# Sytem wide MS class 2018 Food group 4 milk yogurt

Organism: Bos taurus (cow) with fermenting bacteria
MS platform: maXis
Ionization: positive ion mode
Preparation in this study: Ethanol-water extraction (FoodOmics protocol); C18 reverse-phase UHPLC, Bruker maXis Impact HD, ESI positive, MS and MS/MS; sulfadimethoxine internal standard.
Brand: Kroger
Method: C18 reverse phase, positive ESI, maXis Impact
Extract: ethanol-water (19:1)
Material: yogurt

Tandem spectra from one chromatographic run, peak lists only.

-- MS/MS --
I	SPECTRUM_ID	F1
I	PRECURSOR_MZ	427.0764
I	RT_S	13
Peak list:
158.994|10
170.995|14
189.008|16
201.009|11
219.015|12
237.028|11
244.081|14
261.028|44
279.038|100
280.043|9

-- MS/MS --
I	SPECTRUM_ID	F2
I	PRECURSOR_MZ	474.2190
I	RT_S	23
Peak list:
86.098|34
132.077|10
132.102|100
133.106|6
145.049|7
232.117|5
254.161|13
279.041|26
365.105|6

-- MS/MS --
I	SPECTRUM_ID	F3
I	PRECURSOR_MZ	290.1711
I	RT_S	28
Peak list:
84.046|13
86.099|15
101.072|16
104.067|41
112.088|17
118.085|15
145.098|100
176.073|16
189.124|20
193.098|13

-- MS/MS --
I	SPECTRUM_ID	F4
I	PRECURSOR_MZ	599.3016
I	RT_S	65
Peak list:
365.103|6
430.193|5
482.218|7
500.230|37
501.235|21
555.280|8
581.289|9
582.288|6
599.299|100

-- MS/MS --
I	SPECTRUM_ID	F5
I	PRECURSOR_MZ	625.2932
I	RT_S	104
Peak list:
477.989|6
540.006|14
558.017|5
622.029|100
623.031|24

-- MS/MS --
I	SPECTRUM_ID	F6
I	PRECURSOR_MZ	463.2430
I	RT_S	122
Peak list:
91.056|6
119.047|6
129.104|20
136.076|100
137.080|14
181.098|5
215.140|12
239.150|10
240.133|8
299.139|7

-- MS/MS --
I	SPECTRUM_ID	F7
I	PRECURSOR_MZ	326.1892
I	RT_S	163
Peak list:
72.084|7
84.082|17
104.054|7
129.103|100
130.105|7
155.117|6
158.105|5
216.134|16
228.171|6
276.152|7

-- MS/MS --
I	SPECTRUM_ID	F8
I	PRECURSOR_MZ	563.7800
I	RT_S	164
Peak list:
130.049|8
147.078|20
227.103|17
233.127|8
244.130|100
245.135|11
246.134|10
360.191|5
371.183|6
377.218|11

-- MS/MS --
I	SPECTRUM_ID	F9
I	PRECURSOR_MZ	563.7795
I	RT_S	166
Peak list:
130.051|7
147.078|26
207.111|5
227.103|8
244.129|100
245.132|10
246.136|4
261.123|6
280.165|11
377.219|8

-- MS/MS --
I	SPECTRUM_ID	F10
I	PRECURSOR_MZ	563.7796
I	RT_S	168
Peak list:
147.077|25
181.097|7
227.103|13
233.127|7
244.129|100
245.132|15
280.167|10
377.218|9
407.232|7
504.247|9

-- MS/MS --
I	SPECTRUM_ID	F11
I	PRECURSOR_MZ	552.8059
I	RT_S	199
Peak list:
130.051|5
147.078|26
169.135|6
183.149|10
209.129|5
211.145|17
227.103|6
244.129|100
245.133|11
246.135|5

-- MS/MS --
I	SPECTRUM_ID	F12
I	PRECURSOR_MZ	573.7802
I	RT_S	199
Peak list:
130.051|89
147.077|100
227.103|21
235.107|20
263.103|21
265.120|24
283.128|22
293.113|19
489.197|19
519.212|18

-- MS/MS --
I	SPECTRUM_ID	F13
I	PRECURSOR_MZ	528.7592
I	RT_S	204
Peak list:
86.098|24
133.062|100
136.076|85
143.119|31
185.093|20
227.115|91
244.140|51
246.144|15
379.209|24
407.204|22

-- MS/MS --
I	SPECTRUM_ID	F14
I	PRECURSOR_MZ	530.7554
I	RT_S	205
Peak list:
86.098|57
133.061|85
136.077|34
227.105|40
230.139|68
248.149|36
296.160|30
323.161|30
324.156|100
408.177|33

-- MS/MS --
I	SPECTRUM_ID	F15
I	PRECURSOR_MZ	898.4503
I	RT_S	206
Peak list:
120.082|13
279.172|13
324.156|11
524.271|13
569.292|100
570.296|32
656.323|24
766.398|26
767.399|16
898.443|42

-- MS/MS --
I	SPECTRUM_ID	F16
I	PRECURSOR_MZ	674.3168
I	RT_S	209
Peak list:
183.149|77
200.103|54
201.088|43
211.144|39
218.114|57
219.081|32
247.075|35
339.201|59
344.126|42
428.250|100

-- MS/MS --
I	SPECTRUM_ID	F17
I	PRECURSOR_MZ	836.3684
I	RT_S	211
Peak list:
183.148|15
211.145|13
218.112|34
325.084|14
339.202|32
355.097|25
373.103|16
428.249|100
429.248|30
782.341|17

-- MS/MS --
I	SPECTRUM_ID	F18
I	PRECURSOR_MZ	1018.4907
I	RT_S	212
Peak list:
284.123|13
322.138|27
397.207|25
496.276|14
643.328|100
644.329|34
964.457|18
1000.478|16
1001.481|10
1018.489|24

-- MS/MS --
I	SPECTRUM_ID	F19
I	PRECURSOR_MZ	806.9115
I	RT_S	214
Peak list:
133.060|30
230.077|48
247.102|100
280.117|35
360.186|39
764.882|29
765.391|39
779.897|57
780.395|62
780.898|46

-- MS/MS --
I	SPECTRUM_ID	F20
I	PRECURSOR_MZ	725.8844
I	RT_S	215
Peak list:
86.097|27
133.060|29
136.076|100
213.049|36
230.076|50
247.102|81
268.163|40
299.137|63
327.131|23
455.191|28

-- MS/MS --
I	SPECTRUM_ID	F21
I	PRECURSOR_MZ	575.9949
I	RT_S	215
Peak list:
70.068|11
129.103|17
147.076|38
181.132|15
209.127|15
226.116|16
227.103|15
244.128|100
245.132|13
354.211|13

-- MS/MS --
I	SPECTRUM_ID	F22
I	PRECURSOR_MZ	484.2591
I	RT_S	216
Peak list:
86.098|27
129.102|25
133.060|29
136.075|100
137.079|17
189.088|17
239.149|13
244.089|11
268.162|12
299.135|26

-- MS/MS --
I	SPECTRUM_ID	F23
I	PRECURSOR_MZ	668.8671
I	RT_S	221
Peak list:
129.103|56
136.077|32
187.108|100
217.119|22
230.139|57
233.130|33
244.130|27
261.126|38
309.181|20
424.186|19

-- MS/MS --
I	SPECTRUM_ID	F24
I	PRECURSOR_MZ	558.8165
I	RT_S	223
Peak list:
86.098|92
101.072|70
132.102|50
245.186|75
281.160|48
394.705|100
395.208|48
395.715|54
409.711|86
418.717|67

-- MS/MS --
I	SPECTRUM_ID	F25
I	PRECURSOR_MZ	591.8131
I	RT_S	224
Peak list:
129.103|76
136.077|44
183.151|27
187.108|98
211.144|33
233.129|100
261.123|93
262.126|25
424.187|62
495.221|25

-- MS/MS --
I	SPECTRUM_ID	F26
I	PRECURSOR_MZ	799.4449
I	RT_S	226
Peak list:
216.124|34
234.133|25
244.129|100
263.175|18
293.188|19
311.198|19
321.181|18
354.214|22
504.247|19
524.318|18

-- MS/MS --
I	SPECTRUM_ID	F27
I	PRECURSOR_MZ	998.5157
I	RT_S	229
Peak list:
226.121|30
355.161|61
454.228|57
525.266|42
624.337|54
625.343|28
737.421|34
828.411|69
829.416|28
998.516|100

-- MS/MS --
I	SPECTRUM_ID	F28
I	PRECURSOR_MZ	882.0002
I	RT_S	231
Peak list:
129.104|16
147.077|15
244.129|100
245.131|13
398.239|13
426.236|38
504.243|23
511.327|15
539.319|29
881.999|57

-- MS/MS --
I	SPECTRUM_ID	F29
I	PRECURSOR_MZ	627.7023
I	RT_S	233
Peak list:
129.103|100
212.131|32
226.153|34
230.142|53
233.128|54
261.124|40
320.163|30
405.728|54
406.231|30
554.369|29

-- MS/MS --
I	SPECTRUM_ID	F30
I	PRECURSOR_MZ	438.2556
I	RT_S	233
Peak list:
129.102|24
136.077|100
181.133|33
207.113|23
209.130|28
233.129|21
239.150|53
255.134|29
275.155|17
434.241|22

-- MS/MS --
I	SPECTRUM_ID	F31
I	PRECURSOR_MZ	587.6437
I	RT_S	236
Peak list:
84.082|28
120.082|82
129.103|57
166.087|100
183.149|33
233.128|28
237.124|29
281.198|22
299.208|49
528.286|25

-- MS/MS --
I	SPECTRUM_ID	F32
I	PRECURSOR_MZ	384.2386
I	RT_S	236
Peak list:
84.082|26
129.102|44
136.076|100
181.133|22
183.149|20
200.178|27
233.130|17
239.151|29
275.151|14
341.260|15

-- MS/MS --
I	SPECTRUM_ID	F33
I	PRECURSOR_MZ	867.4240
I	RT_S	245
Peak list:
129.103|100
187.109|93
261.124|75
351.130|65
369.141|70
424.186|61
498.199|60
623.318|64
840.408|64
840.908|79

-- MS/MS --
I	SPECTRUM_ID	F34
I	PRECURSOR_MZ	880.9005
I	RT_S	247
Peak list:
212.102|42
235.094|27
349.138|26
605.211|26
605.251|51
622.232|45
718.342|100
719.340|28
832.365|55
833.368|28

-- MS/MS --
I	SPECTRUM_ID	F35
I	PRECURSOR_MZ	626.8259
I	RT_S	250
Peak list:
136.078|19
185.166|13
213.160|12
217.133|13
261.122|12
269.152|13
270.119|19
541.009|15
623.038|40
624.033|100

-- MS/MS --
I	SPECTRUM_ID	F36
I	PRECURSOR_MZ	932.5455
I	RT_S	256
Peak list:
211.144|15
339.203|23
452.287|25
502.266|15
601.332|14
615.349|23
714.420|35
715.423|18
827.505|18
932.546|100

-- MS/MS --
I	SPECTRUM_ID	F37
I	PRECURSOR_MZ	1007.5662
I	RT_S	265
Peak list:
355.185|21
560.308|30
723.367|21
923.518|34
953.535|100
954.537|81
971.543|41
972.550|35
989.553|27
1007.565|59

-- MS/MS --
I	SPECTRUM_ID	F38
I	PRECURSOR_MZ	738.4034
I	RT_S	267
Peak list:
231.171|100
395.207|76
410.213|80
443.735|63
458.739|65
500.275|80
515.278|75
615.356|65
615.857|64
630.362|88

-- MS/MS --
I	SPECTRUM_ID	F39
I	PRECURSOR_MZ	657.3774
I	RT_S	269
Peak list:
86.098|46
183.150|58
231.171|100
395.207|93
410.212|56
419.217|72
443.733|48
458.738|47
500.275|56
515.281|46

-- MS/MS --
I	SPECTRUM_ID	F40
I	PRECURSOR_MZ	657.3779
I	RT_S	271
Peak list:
183.150|52
231.171|100
395.207|63
410.212|53
419.218|80
419.719|43
443.733|45
458.739|49
467.742|52
500.276|46

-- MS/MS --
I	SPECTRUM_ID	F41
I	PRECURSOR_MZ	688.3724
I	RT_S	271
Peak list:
116.073|16
169.134|100
170.139|13
197.130|29
338.135|65
339.137|17
409.212|46
410.212|12
437.204|59
573.313|12

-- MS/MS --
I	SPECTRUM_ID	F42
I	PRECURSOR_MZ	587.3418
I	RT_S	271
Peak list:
127.088|5
155.083|9
458.257|5
458.765|5
481.266|4
481.768|5
537.811|25
538.309|26
538.811|6
587.343|100

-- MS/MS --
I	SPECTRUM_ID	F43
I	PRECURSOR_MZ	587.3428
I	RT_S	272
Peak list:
70.068|11
155.083|18
234.134|7
410.203|8
481.262|9
481.768|7
537.808|30
538.312|28
538.813|10
587.343|100

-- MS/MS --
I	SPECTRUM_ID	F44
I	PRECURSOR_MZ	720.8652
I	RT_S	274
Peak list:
129.103|32
136.076|19
187.108|39
233.129|100
234.132|19
261.124|60
405.215|13
424.188|33
495.225|23
623.319|18

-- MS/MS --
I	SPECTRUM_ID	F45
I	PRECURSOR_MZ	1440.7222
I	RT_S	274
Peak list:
233.130|12
261.126|8
315.203|11
424.191|14
469.250|8
495.227|15
623.322|23
632.305|16
755.343|8
1440.721|100

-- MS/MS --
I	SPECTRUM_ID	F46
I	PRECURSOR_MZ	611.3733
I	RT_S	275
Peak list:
183.150|41
231.171|46
269.161|30
377.225|64
377.728|32
391.223|100
391.725|53
439.749|69
440.250|41
496.292|47

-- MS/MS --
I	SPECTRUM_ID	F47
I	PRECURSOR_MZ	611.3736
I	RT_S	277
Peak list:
231.171|53
269.162|35
317.689|37
377.225|73
377.728|41
391.223|100
391.726|42
439.749|59
440.251|35
496.294|35

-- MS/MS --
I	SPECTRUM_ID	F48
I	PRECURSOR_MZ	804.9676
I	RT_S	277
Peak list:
159.093|100
298.120|35
315.146|62
355.701|36
412.245|46
625.855|34
689.887|34
710.393|54
739.419|39
739.920|45

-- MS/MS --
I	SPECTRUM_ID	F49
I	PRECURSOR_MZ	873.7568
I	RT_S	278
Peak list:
159.093|26
183.151|62
188.071|87
205.098|67
211.145|41
212.105|31
415.235|100
416.240|33
605.255|33
718.344|60

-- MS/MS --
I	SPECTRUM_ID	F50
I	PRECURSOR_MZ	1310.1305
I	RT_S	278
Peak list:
169.097|11
211.144|17
415.237|63
416.242|23
605.260|35
690.344|14
718.342|41
719.347|22
929.450|13
1310.132|100

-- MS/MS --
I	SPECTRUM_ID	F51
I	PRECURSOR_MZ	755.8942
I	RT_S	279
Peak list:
183.151|20
211.148|16
217.119|65
233.130|31
261.127|14
314.172|100
315.178|22
336.157|16
443.209|15
473.218|27

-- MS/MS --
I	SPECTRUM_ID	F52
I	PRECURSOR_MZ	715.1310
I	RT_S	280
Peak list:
110.073|27
183.150|25
211.145|23
217.119|65
314.173|100
315.175|17
336.158|14
473.215|17
586.300|15
604.311|15

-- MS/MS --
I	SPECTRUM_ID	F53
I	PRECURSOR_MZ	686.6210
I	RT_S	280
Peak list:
70.068|23
183.150|42
211.146|47
217.120|100
234.125|41
251.152|22
314.173|89
359.172|24
472.257|23
490.267|28

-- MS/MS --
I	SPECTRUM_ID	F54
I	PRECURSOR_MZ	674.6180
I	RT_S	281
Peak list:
110.072|48
183.151|32
211.145|23
217.119|85
251.150|20
314.172|100
347.184|26
365.195|98
393.238|23
478.279|56

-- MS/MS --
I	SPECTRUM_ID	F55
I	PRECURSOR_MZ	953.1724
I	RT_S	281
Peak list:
129.104|9
136.072|11
217.118|26
235.120|8
261.128|10
314.173|100
315.174|20
354.169|10
941.506|10
953.172|11

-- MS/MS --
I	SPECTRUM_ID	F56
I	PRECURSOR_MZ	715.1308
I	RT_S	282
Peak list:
70.068|17
110.073|29
183.151|35
211.145|30
217.119|67
314.172|100
315.175|17
363.179|16
473.216|20
491.229|19

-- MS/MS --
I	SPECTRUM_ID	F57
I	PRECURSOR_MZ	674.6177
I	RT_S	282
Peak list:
110.073|32
183.149|35
211.145|29
217.119|77
314.172|85
347.185|24
365.195|100
366.196|23
393.239|20
478.278|52

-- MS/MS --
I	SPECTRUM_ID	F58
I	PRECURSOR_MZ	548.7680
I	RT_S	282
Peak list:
120.082|100
183.150|28
297.094|15
325.087|20
327.103|17
339.204|36
345.113|25
355.097|24
373.109|17
410.242|16

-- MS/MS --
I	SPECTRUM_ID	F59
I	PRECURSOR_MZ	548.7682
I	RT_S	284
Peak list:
120.082|100
183.151|27
297.093|14
325.087|18
327.102|19
339.205|30
345.113|26
355.097|22
373.110|16
410.244|15

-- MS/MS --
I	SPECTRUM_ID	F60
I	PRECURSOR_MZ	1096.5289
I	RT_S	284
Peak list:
339.204|68
355.099|37
410.242|69
478.269|28
557.311|27
688.407|100
689.409|45
693.300|26
764.332|54
1042.496|37

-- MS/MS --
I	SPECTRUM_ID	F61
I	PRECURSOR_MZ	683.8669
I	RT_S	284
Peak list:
86.098|78
120.083|56
231.172|100
308.125|53
336.121|41
338.136|45
366.131|40
371.192|54
406.711|42
678.361|41

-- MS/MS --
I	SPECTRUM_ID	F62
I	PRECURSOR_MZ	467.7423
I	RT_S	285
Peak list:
86.099|17
120.082|100
132.103|14
171.078|65
183.151|70
211.146|34
219.081|45
247.076|15
339.205|49
410.243|17

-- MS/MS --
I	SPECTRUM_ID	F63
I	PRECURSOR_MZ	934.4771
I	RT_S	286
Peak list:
183.151|28
211.146|30
339.205|100
344.129|34
410.242|39
478.270|25
585.272|25
656.313|57
688.407|57
913.523|27

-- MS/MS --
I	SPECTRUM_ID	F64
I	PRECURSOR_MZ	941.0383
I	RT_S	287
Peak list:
336.122|65
348.122|62
366.133|74
384.144|74
441.311|70
913.521|75
914.023|79
931.532|63
932.034|70
941.039|100

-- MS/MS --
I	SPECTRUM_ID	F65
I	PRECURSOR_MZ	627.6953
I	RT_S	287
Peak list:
86.099|71
169.135|77
183.151|43
231.174|100
308.127|71
331.096|47
336.121|63
338.137|50
366.133|49
384.144|69

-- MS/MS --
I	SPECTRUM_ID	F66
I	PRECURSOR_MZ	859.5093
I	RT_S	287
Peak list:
169.136|52
197.131|37
230.116|55
258.111|69
441.311|38
730.959|46
731.460|47
850.504|38
851.005|43
859.511|100

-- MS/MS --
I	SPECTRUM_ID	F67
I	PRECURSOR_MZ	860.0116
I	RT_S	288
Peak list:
169.135|92
197.130|64
230.116|84
231.172|47
240.100|49
258.111|100
730.958|55
731.461|45
850.506|45
860.011|97

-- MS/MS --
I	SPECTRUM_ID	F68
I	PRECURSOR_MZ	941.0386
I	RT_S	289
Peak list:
336.122|79
348.122|78
366.134|92
384.143|100
441.311|80
913.524|78
914.022|87
931.528|87
932.034|79
941.039|93

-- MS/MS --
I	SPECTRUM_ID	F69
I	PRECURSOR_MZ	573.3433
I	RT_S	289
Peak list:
70.069|40
86.099|49
169.135|100
195.080|29
197.131|51
212.105|52
230.115|72
231.173|30
240.099|43
258.112|32

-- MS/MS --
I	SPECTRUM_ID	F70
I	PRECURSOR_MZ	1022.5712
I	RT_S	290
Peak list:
370.143|46
400.154|54
441.311|58
499.186|72
511.187|37
529.197|84
995.053|93
995.555|100
996.055|70
1022.570|45

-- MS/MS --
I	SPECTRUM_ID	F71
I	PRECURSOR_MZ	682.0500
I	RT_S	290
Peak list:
86.099|82
183.151|42
231.172|100
259.110|42
280.120|50
342.149|47
370.143|70
400.154|57
499.187|78
529.197|86

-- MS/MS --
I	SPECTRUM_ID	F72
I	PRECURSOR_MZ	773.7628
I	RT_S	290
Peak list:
86.099|49
183.152|46
231.171|100
327.173|34
355.166|48
357.183|52
367.168|37
385.178|36
513.240|45
642.280|79

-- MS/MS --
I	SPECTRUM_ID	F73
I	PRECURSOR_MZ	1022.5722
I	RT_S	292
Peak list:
370.144|50
400.156|62
441.315|55
499.189|76
529.199|100
980.054|42
995.056|98
995.556|83
996.061|58
1022.570|37

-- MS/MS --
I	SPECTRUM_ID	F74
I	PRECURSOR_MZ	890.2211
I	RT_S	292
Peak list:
120.083|9
171.115|8
244.131|45
245.132|8
278.152|7
300.158|10
328.152|9
341.185|100
342.188|21
395.234|12

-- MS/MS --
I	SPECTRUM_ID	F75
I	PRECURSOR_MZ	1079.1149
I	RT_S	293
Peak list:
357.185|64
367.169|47
385.181|61
441.313|72
513.239|55
612.272|66
642.283|100
1051.598|76
1052.100|85
1052.599|60

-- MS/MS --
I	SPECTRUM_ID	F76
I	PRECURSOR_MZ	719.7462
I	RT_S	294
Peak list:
86.099|48
230.142|49
231.173|100
327.173|67
355.169|55
357.185|92
367.169|71
385.180|64
612.272|59
642.282|69

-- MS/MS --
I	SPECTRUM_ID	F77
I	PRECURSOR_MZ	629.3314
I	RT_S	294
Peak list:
86.099|53
120.083|100
136.078|65
165.057|37
182.083|75
212.077|29
295.168|41
548.257|25
578.271|35
619.295|36

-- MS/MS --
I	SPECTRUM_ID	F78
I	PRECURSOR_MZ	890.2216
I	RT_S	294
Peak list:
120.083|16
227.103|7
244.132|49
245.120|14
296.198|7
326.175|7
341.185|100
342.187|21
395.232|9
583.329|14

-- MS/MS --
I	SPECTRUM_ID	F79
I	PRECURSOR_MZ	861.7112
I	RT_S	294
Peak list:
120.082|14
147.079|11
234.129|11
244.131|51
245.134|10
251.152|8
341.185|100
342.188|18
472.259|8
526.280|8

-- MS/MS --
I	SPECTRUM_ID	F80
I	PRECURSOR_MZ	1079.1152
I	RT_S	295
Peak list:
357.184|75
367.170|71
385.180|83
441.312|79
513.240|55
612.270|76
642.282|100
1051.598|81
1052.096|75
1052.601|53

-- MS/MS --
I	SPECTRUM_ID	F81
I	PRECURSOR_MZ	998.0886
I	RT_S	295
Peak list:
249.162|27
258.112|46
277.158|25
405.217|59
421.176|19
441.312|32
534.261|64
730.958|18
843.471|18
998.089|100

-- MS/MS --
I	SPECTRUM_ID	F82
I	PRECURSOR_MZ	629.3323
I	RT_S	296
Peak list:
86.099|54
120.083|100
136.077|52
165.056|31
182.083|61
212.076|26
295.166|35
578.271|24
596.279|24
619.298|37

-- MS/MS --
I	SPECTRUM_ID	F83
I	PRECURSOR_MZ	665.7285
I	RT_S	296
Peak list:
86.099|49
136.078|100
169.135|36
231.173|55
249.163|84
258.111|49
277.157|39
292.132|33
405.217|60
534.260|38

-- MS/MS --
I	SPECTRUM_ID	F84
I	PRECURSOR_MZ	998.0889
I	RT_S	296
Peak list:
136.078|26
211.147|22
249.163|39
258.111|58
277.158|27
292.133|24
405.219|69
441.312|35
534.261|67
998.089|100

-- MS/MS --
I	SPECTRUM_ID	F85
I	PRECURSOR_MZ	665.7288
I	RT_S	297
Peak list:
86.099|53
136.078|100
169.136|42
183.152|31
231.172|70
249.162|86
258.111|56
277.157|45
405.219|64
534.262|40

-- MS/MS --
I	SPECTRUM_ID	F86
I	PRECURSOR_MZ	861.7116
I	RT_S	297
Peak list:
120.083|13
217.135|9
234.128|14
244.132|55
245.134|15
296.165|11
341.186|100
342.189|21
395.233|10
472.263|11

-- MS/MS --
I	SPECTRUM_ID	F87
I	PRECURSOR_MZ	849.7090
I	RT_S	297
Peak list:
110.074|14
120.082|12
244.132|50
245.133|14
296.163|10
341.186|100
342.189|20
365.196|29
478.282|17
526.276|10

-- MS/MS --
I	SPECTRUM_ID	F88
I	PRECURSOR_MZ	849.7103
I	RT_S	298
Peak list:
110.074|13
120.082|20
147.080|16
244.132|55
245.132|14
341.186|100
342.188|29
365.199|49
395.233|13
478.282|24

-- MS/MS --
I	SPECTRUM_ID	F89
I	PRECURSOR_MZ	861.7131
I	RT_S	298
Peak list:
120.083|20
136.079|15
169.136|24
197.131|19
234.128|14
244.134|42
245.132|13
328.225|35
341.186|100
342.186|22

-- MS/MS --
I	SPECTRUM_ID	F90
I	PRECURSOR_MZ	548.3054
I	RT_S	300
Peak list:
86.099|39
120.083|43
136.078|100
165.057|68
182.084|56
183.152|48
339.207|75
410.246|57
470.249|40
541.288|45

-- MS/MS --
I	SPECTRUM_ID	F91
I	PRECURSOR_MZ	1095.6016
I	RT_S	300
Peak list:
339.206|32
410.245|26
470.246|35
541.286|37
557.314|21
688.356|39
801.440|46
802.445|22
914.527|34
1095.602|100

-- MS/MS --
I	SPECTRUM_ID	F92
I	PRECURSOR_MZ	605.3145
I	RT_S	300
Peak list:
86.099|23
120.083|100
183.152|29
245.189|30
325.089|17
327.105|22
339.207|59
345.116|23
355.100|32
410.244|40

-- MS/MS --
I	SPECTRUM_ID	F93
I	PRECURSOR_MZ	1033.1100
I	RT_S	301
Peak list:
136.078|24
156.141|100
319.207|25
341.185|33
347.200|37
441.312|26
475.260|49
604.306|68
605.309|23
1033.108|32

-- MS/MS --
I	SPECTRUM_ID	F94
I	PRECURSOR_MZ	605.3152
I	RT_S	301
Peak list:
86.099|21
120.083|100
183.153|31
245.188|26
325.089|23
327.106|25
339.208|64
345.115|18
355.101|30
410.246|44

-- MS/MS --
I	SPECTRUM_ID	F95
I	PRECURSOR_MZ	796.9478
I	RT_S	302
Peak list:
169.136|29
183.151|35
188.074|48
205.101|60
211.148|43
292.133|100
420.194|30
473.217|27
586.305|26
743.420|36

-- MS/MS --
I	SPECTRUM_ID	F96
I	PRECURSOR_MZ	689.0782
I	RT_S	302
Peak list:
86.100|28
120.084|77
136.079|28
156.141|100
182.084|25
295.170|40
339.208|53
355.099|29
410.244|55
604.307|21

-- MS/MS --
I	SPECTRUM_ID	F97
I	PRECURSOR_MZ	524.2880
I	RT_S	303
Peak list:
86.099|39
120.083|76
171.080|85
183.152|90
211.148|40
219.083|61
247.078|28
339.206|100
344.133|25
410.246|57

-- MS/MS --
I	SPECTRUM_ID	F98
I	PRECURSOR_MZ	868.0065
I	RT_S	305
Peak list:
120.082|42
183.152|31
195.117|23
244.133|50
341.188|100
441.307|21
861.470|24
861.967|41
863.999|55
864.507|60

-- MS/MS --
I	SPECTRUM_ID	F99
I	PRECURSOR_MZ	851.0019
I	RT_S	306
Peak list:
169.136|65
183.152|28
211.147|32
231.174|47
338.139|64
409.214|59
437.209|100
438.212|25
441.313|37
550.294|35

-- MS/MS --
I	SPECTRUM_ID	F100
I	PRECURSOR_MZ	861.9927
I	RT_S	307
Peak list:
169.136|17
183.152|8
211.148|8
231.174|19
338.139|14
409.214|17
437.209|31
441.313|12
550.296|11
861.993|100

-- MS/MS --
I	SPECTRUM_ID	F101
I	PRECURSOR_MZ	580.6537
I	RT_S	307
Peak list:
70.068|38
86.099|43
118.088|29
167.085|32
169.137|100
213.089|29
231.175|31
424.221|48
478.240|35
500.291|34

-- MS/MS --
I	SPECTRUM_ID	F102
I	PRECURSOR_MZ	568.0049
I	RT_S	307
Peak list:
70.069|27
86.099|20
169.136|100
183.152|16
197.132|29
231.176|25
338.140|49
409.216|25
437.209|32
510.811|18

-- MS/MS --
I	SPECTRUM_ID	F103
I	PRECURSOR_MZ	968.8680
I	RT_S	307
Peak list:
197.131|37
227.105|62
326.175|53
340.166|37
453.252|34
455.268|31
475.229|91
583.332|100
584.340|40
638.360|49

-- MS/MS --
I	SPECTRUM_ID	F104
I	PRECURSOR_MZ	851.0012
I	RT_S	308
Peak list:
169.136|76
183.152|32
211.147|40
231.174|57
338.139|72
409.213|68
437.209|100
438.212|27
441.313|47
550.295|38

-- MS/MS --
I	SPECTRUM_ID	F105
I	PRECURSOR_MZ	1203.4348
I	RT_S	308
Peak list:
136.078|56
211.148|56
231.173|64
441.312|98
730.962|100
731.464|71
1094.684|59
1117.611|51
1151.706|97
1152.714|64

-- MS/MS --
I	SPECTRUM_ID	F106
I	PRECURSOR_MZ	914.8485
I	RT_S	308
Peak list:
227.106|59
326.176|54
340.166|57
453.252|57
455.271|37
475.230|87
583.332|100
584.336|35
638.359|42
653.372|57

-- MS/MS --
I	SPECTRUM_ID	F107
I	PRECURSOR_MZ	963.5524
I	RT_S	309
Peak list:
86.099|40
120.083|49
136.078|100
169.137|49
197.131|52
227.107|32
231.173|50
292.133|32
539.324|33
583.336|34

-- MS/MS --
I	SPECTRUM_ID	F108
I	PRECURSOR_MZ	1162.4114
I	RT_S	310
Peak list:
169.137|75
197.131|77
231.173|92
321.186|79
441.315|96
583.330|66
730.961|93
731.464|89
1151.709|100
1152.713|64

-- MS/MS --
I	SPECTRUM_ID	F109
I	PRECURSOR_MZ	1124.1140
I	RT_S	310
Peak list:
120.083|61
136.078|66
169.136|91
197.132|84
227.106|66
310.217|73
441.312|87
475.229|94
583.332|100
731.464|66

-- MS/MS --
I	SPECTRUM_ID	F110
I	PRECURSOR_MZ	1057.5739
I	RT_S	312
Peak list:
197.131|40
227.104|53
245.117|54
340.165|35
341.187|43
455.273|47
475.227|64
583.332|100
584.336|34
638.357|50

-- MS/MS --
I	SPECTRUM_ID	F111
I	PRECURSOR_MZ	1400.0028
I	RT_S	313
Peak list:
197.132|31
227.106|42
296.200|36
326.173|36
455.267|31
583.330|100
638.358|68
718.348|33
1032.621|37
1300.682|38

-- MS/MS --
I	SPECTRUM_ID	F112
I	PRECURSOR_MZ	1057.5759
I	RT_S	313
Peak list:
197.131|46
227.107|44
245.117|90
296.199|40
341.184|45
342.184|41
475.226|55
583.329|100
584.335|41
638.358|47

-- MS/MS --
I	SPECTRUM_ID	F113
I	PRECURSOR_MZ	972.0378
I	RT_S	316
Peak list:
120.083|93
136.078|100
169.136|68
197.131|63
231.173|86
251.143|82
269.153|92
279.138|74
292.133|61
297.149|61

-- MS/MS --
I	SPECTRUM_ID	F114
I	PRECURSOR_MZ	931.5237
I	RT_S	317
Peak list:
120.083|58
136.078|69
143.119|65
169.136|56
231.173|100
233.131|63
613.810|55
649.328|87
649.832|75
779.404|56

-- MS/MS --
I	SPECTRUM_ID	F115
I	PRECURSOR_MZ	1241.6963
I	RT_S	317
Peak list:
441.313|91
649.329|91
730.961|79
734.883|76
864.461|99
864.962|86
921.506|78
1131.085|85
1131.589|80
1151.707|100

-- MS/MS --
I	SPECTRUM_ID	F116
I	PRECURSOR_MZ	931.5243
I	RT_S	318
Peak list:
120.082|74
136.077|80
143.119|59
169.137|66
197.130|56
231.173|100
233.132|71
649.329|78
779.404|53
779.904|55

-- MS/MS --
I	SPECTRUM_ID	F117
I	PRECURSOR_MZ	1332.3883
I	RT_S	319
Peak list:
197.130|41
326.174|67
441.310|51
475.227|100
583.329|82
730.965|44
731.461|49
1032.610|43
1057.550|55
1151.703|49

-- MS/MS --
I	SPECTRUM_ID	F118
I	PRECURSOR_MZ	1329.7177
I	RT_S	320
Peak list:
326.178|48
441.315|50
475.226|100
583.329|80
730.961|55
731.457|48
1032.619|39
1057.551|65
1151.700|52
1152.696|39
